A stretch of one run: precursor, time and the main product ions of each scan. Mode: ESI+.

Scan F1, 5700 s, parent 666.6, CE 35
648.2:999 609.5:396 553.5:370 649.3:369 447.7:169 607.0:164 552.3:161 610.3:157 409.4:148 533.2:144 391.2:128 620.2:127 630.0:126 527.3:117 534.2:112 445.3:111 328.2:110 312.2:102 311.4:95 650.0:90 591.3:86 531.0:78

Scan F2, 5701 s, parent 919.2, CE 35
287.1:999

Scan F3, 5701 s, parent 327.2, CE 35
309.3:999 308.5:259 198.0:258 284.2:210 199.0:145 227.1:127 283.2:109 249.2:104 285.2:72 213.1:70 240.1:63 129.0:54 226.1:49 266.2:46 298.2:43 182.1:42 185.1:41 154.9:38 183.0:37 241.2:37 267.2:36 299.2:35

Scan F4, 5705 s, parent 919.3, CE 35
287.0:999

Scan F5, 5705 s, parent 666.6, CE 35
648.6:999 610.4:688 554.3:452 649.5:331 272.5:299 609.6:276 553.4:231 608.1:215 605.1:205 623.2:195 417.2:190 630.0:175 343.1:167 255.3:154 601.8:140 377.1:140 603.2:123 294.2:113 620.7:112 585.7:110 533.4:107 624.2:104

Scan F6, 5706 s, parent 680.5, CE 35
662.7:999 281.2:412 252.3:393 663.4:375 661.8:364 645.0:335 592.6:258 523.4:218 474.4:183 619.8:180 475.7:175 623.7:167 371.1:153 538.7:147 680.5:143 639.5:142 380.5:141 564.5:133 247.2:130 199.0:109 282.8:107 433.2:103

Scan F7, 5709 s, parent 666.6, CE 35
610.2:999 648.2:240 309.3:236 323.0:185 591.8:160 554.4:158 637.7:153 648.9:151 327.4:151 631.3:140 429.2:133 476.4:126 617.3:125 609.2:112 573.9:106 620.3:100 499.9:90 513.5:90 602.9:90 515.5:83 566.5:77 404.1:72

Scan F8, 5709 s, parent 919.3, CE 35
287.0:999

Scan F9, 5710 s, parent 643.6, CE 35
335.4:999 336.5:553 625.5:325 602.1:136 365.3:129 539.0:128 425.2:115 451.2:111 343.1:108 534.6:102 527.1:98 584.4:94 308.2:88 643.7:84 327.0:82 528.4:76 583.4:72 511.4:71 393.5:66 578.2:66 588.1:66 379.3:64

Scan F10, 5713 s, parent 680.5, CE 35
663.3:999 247.3:470 644.7:424 663.9:345 601.1:299 393.2:289 661.7:259 562.1:246 524.7:234 652.6:234 662.5:230 284.1:207 620.8:207 312.2:190 319.1:161 321.0:153 261.1:151 376.9:147 452.2:143 601.9:139 527.7:137 649.4:134

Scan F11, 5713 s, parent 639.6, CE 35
621.4:999 389.3:812 371.3:434 406.8:371 387.3:335 275.2:260 611.4:245 369.0:156 388.6:109 579.6:107 565.3:104 567.5:92 373.0:89 419.2:88 373.9:87 555.9:86 612.3:79 215.1:74 519.3:72 603.4:70 608.3:69 447.9:67

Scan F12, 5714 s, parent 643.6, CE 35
335.5:999 336.4:370 625.6:231 389.6:151 253.2:100 309.6:87 333.4:76 585.5:70 624.9:68 308.3:63 423.2:57 372.2:55 291.2:50 391.2:49 497.4:49 339.0:42 435.5:42 541.1:41 337.6:36 471.3:33 395.4:32 570.6:32

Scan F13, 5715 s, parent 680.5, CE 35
663.3:999 662.3:884 335.6:277 342.2:246 505.4:232 595.0:162 336.9:150 639.3:150 201.3:141 613.6:134 462.4:131 648.2:106 453.5:105 622.6:102 499.0:99 634.0:98 475.6:97 539.6:95 624.7:90 631.3:87 324.5:83 357.2:81

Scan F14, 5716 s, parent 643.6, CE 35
335.5:999 336.5:326 625.5:215 371.2:101 607.1:97 545.4:80 569.2:75 597.7:71 373.5:71 393.3:71 285.4:65 494.1:62 643.4:57 410.3:56 192.8:55 582.2:54 342.0:53 366.8:53 599.6:52 576.4:47 523.5:44 481.5:44

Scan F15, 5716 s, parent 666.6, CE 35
649.4:999 429.0:432 549.2:270 626.0:239 621.3:238 593.3:190 535.2:181 650.4:173 439.5:165 360.4:149 633.4:149 631.7:149 365.3:138 551.2:137 589.6:133 612.9:131 273.4:131 603.5:121 590.3:118 604.1:116 465.8:116 625.3:115

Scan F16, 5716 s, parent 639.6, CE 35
621.4:999 389.3:801 406.7:606 387.3:480 611.4:369 369.3:322 371.4:291 388.7:263 549.2:218 622.3:187 187.1:184 580.3:161 339.1:138 578.6:111 205.0:105 435.6:99 563.0:95 359.1:92 191.1:88 417.3:86 436.3:81 565.3:81

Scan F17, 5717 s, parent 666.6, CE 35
649.5:999 621.1:165 611.1:125 428.6:115 195.2:92 375.3:87 561.5:84 626.8:83 632.4:83 398.9:82 501.2:79 650.5:77 437.3:75 565.5:73 631.1:67 295.2:66 405.4:64 559.4:62 361.1:61 563.4:59 615.2:51 301.3:50

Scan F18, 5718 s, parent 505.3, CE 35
177.0:999 145.0:88 487.5:55 431.3:37 486.7:37 405.6:27 251.1:25

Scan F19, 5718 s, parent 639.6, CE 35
621.3:999 389.4:817 406.7:597 388.8:372 369.2:239 579.3:185 622.5:182 387.1:175 611.5:161 256.2:112 551.1:107 319.3:105 303.5:99 302.7:98 449.4:96 355.4:95 334.3:93 408.3:91 469.5:88 603.8:82 563.2:78 187.1:78

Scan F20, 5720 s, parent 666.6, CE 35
649.4:999 417.4:299 521.5:279 650.7:221 633.4:207 325.5:190 351.2:164 609.4:163 389.5:160 477.5:155 464.1:150 553.3:149 551.6:141 347.5:136 535.3:132 311.2:125 295.3:118 593.2:117 371.3:114 439.6:106 630.8:102 223.2:100

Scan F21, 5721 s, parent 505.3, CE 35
176.9:999 144.8:97 487.2:84 251.1:59 431.3:40 343.5:26 488.2:25 413.4:22

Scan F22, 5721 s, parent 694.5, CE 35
663.3:999 607.4:59

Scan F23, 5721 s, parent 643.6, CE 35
335.4:999 336.5:914 626.1:719 340.8:667 627.1:573 602.8:358 349.2:349 608.6:328 570.3:318 449.2:313 364.8:302 388.2:279 463.5:265 337.4:233 522.4:219 308.4:213 573.3:205 563.4:204 421.1:189 513.0:189 609.5:174 459.3:169

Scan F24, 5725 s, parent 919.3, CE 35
287.0:999 288.1:290 399.5:29

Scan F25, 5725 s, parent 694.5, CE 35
663.3:999 607.3:59 675.9:27

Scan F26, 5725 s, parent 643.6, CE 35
627.2:999 335.4:930 336.4:627 626.3:401 551.2:247 556.6:245 337.5:205 598.0:204 591.4:181 609.2:180 269.2:165 462.8:160 612.0:158 602.4:145 252.5:135 608.4:132 459.4:128 373.0:121 292.6:115 364.3:114 347.2:114 199.3:111

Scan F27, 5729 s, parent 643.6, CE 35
335.3:999 626.5:890 336.5:717 627.4:691 308.3:661 327.1:514 311.0:384 600.1:340 504.2:339 489.5:316 555.5:307 373.3:304 442.8:296 301.1:290 339.2:289 472.3:260 321.3:260 354.6:255 401.5:249 334.5:234 595.1:234 598.4:229

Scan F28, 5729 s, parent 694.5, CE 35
663.4:999 607.3:84 676.4:23

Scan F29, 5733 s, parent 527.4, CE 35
485.3:999 467.4:662 509.3:158 499.4:149 383.3:106 429.4:89 341.3:88 369.3:86 359.4:75 355.3:74 387.4:68 343.2:66 439.5:64 401.3:62 269.1:60 373.3:57 331.2:54 357.2:53 271.2:47 428.4:47 399.2:46 457.5:45

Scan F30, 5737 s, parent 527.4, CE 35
485.4:999 467.3:969 509.4:198 499.4:118 369.3:115 429.3:110 484.8:108 359.2:104 401.3:103 387.4:81 439.4:79 373.3:78 383.3:73 341.3:71 457.5:71 385.3:67 357.4:67 355.3:63 428.2:63 331.2:62 345.2:58 247.0:55

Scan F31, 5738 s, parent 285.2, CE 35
145.0:999 146.0:763 148.9:456 244.1:423 183.0:357 150.0:302 159.0:280 116.9:257 160.0:245 184.0:242 157.0:207 158.0:205 131.0:153 144.1:150 117.9:148 201.1:142 182.1:139 186.0:130 243.1:124 185.0:112 170.0:108 155.1:106

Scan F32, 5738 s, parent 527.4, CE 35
486.4:999 468.5:844 485.7:282 467.7:185 500.4:166 510.4:164 384.4:129 369.5:117 342.3:115 430.3:98 458.4:95 370.4:88 440.2:83 386.4:75 341.3:71 429.3:70 402.3:69 484.6:65 356.2:64 401.4:63 344.2:60 383.2:58

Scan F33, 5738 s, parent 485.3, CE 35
457.4:999 467.4:497 387.4:436 359.2:389 386.3:309 343.2:269 373.3:260 357.2:210 331.2:180 401.3:162 443.4:158 345.3:142 289.2:141 347.2:125 245.2:122 259.2:119 275.2:105 358.3:101 369.2:100 400.5:96 341.3:96 385.3:94

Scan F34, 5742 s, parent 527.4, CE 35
485.3:999 467.3:881 509.4:228 499.5:140 369.2:114 429.3:100 401.3:99 343.1:95 457.3:83 373.3:82 383.3:81 341.3:78 439.3:71 428.3:70 387.3:69 357.4:56 385.2:53 331.1:53 259.2:52 285.3:50 359.4:48 355.3:47

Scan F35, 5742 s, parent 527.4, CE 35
486.4:999 468.4:810 485.4:426 467.3:352 510.4:180 500.5:128 374.3:115 370.3:100 387.2:81 360.4:79 341.2:78 429.4:74 359.3:74 402.3:74 509.5:74 373.3:74 369.2:71 484.8:69 343.4:68 428.1:68 430.4:67 458.6:65

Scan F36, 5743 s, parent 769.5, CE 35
709.5:999 727.4:797 751.6:273 641.5:174 581.4:158 681.6:137 615.2:128 599.3:119 741.6:112 750.9:88 583.5:83 627.6:68 485.4:58 517.4:58 511.4:52 624.5:51 601.4:47 371.1:47 539.4:47 625.5:47 527.4:47 671.6:46

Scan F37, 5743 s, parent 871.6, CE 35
811.6:999 829.5:738 751.5:541 769.4:530 810.8:392 709.7:347 828.7:137 457.4:123 727.4:114 615.6:110 623.6:105 742.7:90 683.5:88 527.5:82 483.1:80 601.3:80 691.3:79 511.4:75 717.4:75 743.6:73 701.6:72 793.6:70

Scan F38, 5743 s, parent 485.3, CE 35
457.4:999 467.3:653 387.3:602 359.2:537 386.2:298 373.2:290 343.2:270 259.2:195 401.3:159 357.3:149 345.3:135 458.3:135 261.2:134 319.2:132 273.1:121 331.3:117 233.2:114 443.5:107 439.4:107 275.2:105 341.3:104 403.3:97

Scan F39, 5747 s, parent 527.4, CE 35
486.4:999 468.4:899 485.5:292 500.4:167 467.4:161 370.2:135 510.4:132 458.6:107 374.3:90 440.4:82 429.3:80 402.3:80 384.4:79 388.4:75 430.4:72 383.3:68 387.3:67 368.2:60 360.3:60 342.4:60 386.3:59 400.2:57

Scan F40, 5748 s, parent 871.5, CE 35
811.5:999 751.3:532 769.5:445 829.7:426 727.5:244 709.5:204 810.8:184 829.1:151 657.6:140 723.6:124 783.5:114 493.4:110 717.2:108 347.2:107 525.7:106 743.3:100 701.3:100 473.3:91 853.7:87 759.0:79 333.1:77 571.3:77

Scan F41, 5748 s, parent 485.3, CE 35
457.5:999 467.4:507 387.3:453 359.3:392 373.3:306 343.4:263 386.3:240 401.3:222 357.4:170 260.9:131 259.2:117 331.3:115 443.3:95 319.3:91 341.4:89 275.1:89 273.2:87 345.4:87 383.2:80 289.2:78 439.4:76 287.2:75

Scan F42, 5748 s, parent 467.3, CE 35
369.2:999 383.3:758 368.3:494 341.3:457 449.4:453 439.6:387 355.2:370 339.3:365 382.3:321 325.2:238 285.1:237 257.2:215 271.2:209 397.4:195 367.3:191 283.2:171 241.1:170 340.5:162 327.3:162 243.2:144 425.3:143 269.2:134

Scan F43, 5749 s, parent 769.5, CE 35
709.4:999 727.4:753 641.4:286 751.6:246 581.4:242 643.5:119 710.4:99 611.3:85 691.5:84 582.9:83 750.9:77 741.5:77 681.7:75 601.2:66 469.4:60 485.4:59 699.5:59 473.4:58 382.8:58 401.1:57 740.8:57 615.3:56

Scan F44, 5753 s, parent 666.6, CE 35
610.2:999 648.4:688 649.5:509 554.0:494 478.0:340 606.6:322 643.1:289 609.4:277 408.6:254 315.0:243 625.2:240 283.5:236 535.2:232 371.2:215 634.4:213 596.7:204 514.6:191 567.6:181 605.1:179 441.3:172 551.2:165 413.5:158

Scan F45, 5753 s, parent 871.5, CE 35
811.4:999 829.2:720 751.3:423 647.4:265 615.5:227 476.2:224 503.3:203 769.5:189 810.5:188 575.8:160 835.3:149 564.6:138 442.9:135 549.4:124 853.3:119 797.8:111 663.7:103 345.8:99 555.7:97 405.6:91 557.4:90 743.6:90

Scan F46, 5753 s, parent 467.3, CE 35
369.4:999 449.3:753 368.3:568 341.2:497 383.4:490 439.5:444 382.3:434 355.3:419 340.5:303 325.3:295 271.2:294 285.3:267 339.3:260 367.2:255 283.1:234 255.3:226 243.2:222 343.4:195 397.3:192 229.1:188 269.1:179 241.1:172

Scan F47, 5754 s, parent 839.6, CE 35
779.7:999 467.3:649 797.6:429 779.0:128 711.4:106 355.4:92 821.8:73 509.4:72 693.6:64 713.8:62 383.5:61 798.6:60 695.6:59 741.5:57 796.6:57 780.5:56 820.5:54 680.5:48 667.5:46 681.7:45 369.4:44 684.7:44

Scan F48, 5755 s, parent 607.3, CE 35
547.3:999 548.3:437 563.3:172 503.3:102 564.3:66 531.4:61 589.3:52 549.4:50 504.3:30 519.3:23 575.3:22 491.3:22

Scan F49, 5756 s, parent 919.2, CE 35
287.0:999

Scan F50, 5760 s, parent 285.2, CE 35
145.0:999 145.9:787 244.2:462 149.0:460 183.0:367 160.0:320 150.0:280 159.0:263 184.0:258 116.9:199 158.0:173 157.0:169 131.0:164 202.1:161 117.9:161 144.1:152 172.0:132 173.1:124 181.8:123 268.2:120 186.0:111 155.9:110

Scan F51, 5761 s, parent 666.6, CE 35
610.4:999 648.3:465 649.4:348 609.6:303 630.1:246 311.2:218 617.4:189 496.5:171 631.3:171 620.6:170 554.4:166 606.7:155 437.4:143 550.3:142 214.8:126 553.5:117 623.9:106 450.3:101 464.6:99 486.1:94 599.1:89 536.2:86

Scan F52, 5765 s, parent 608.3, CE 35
548.3:999 547.3:514 549.3:283 564.3:165 504.3:96 563.3:82 503.3:49 532.3:45 565.3:37 590.4:34 589.3:27 576.3:24 531.3:24 550.4:23 505.5:22 535.4:22

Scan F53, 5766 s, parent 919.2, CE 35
287.0:999 581.2:23

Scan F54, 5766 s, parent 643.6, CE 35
335.5:999 336.5:306 625.6:136 626.8:130 624.7:83 607.0:76 529.3:72 371.1:64 297.0:60 562.7:58 435.2:51 583.2:51 187.3:50 338.1:49 467.2:48 327.1:47 643.7:47 310.1:47 283.0:46 481.0:43 601.7:40 555.4:40

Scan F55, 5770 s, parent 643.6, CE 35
335.3:999 336.3:373 625.0:139 625.6:123 626.4:90 585.4:79 308.1:73 611.1:70 452.3:59 431.3:56 572.5:53 609.7:51 599.9:49 441.3:49 309.3:47 555.3:44 429.4:40 451.3:38 311.3:37 249.1:33 471.5:31 427.3:31

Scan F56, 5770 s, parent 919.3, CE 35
287.1:999

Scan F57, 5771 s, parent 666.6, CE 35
649.1:999 650.4:660 607.3:538 649.7:514 621.2:503 565.2:429 447.0:386 204.9:248 600.8:233 399.2:201 346.3:192 395.5:171 435.6:171 468.0:169 308.3:164 361.0:163 477.1:161 542.3:158 535.0:155 338.4:151 633.4:151 630.8:149

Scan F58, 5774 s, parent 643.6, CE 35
335.4:999 336.5:461 625.4:238 308.3:111 607.5:85 597.0:72 495.1:68 569.6:68 427.6:59 521.1:56 383.4:56 355.5:53 227.1:53 398.1:52 576.0:51 550.4:50 431.3:50 626.5:50 348.2:49 541.3:48 512.0:48 353.2:45

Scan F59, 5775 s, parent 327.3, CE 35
310.2:999 282.1:73 250.2:69 214.1:47 228.1:42 249.2:32 213.2:28 292.3:26 129.9:26 200.1:25 128.9:25 111.9:24 97.0:23

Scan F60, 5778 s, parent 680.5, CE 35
662.4:999 663.4:839 403.4:346 680.7:344 380.6:275 588.8:260 353.0:250 309.6:245 293.2:232 633.2:221 488.0:221 618.7:210 350.1:206 619.4:205 195.1:204 460.4:174 401.0:155 391.5:152 450.1:151 511.3:148 616.1:147 644.4:146

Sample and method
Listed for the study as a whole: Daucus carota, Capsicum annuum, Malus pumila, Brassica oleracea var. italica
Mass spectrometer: LTQ-FT (Thermo Fisher Scientific)
Run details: tissue: root; organism: Daucus carota; isolate: KDRI2022_SE62_KP004
Project: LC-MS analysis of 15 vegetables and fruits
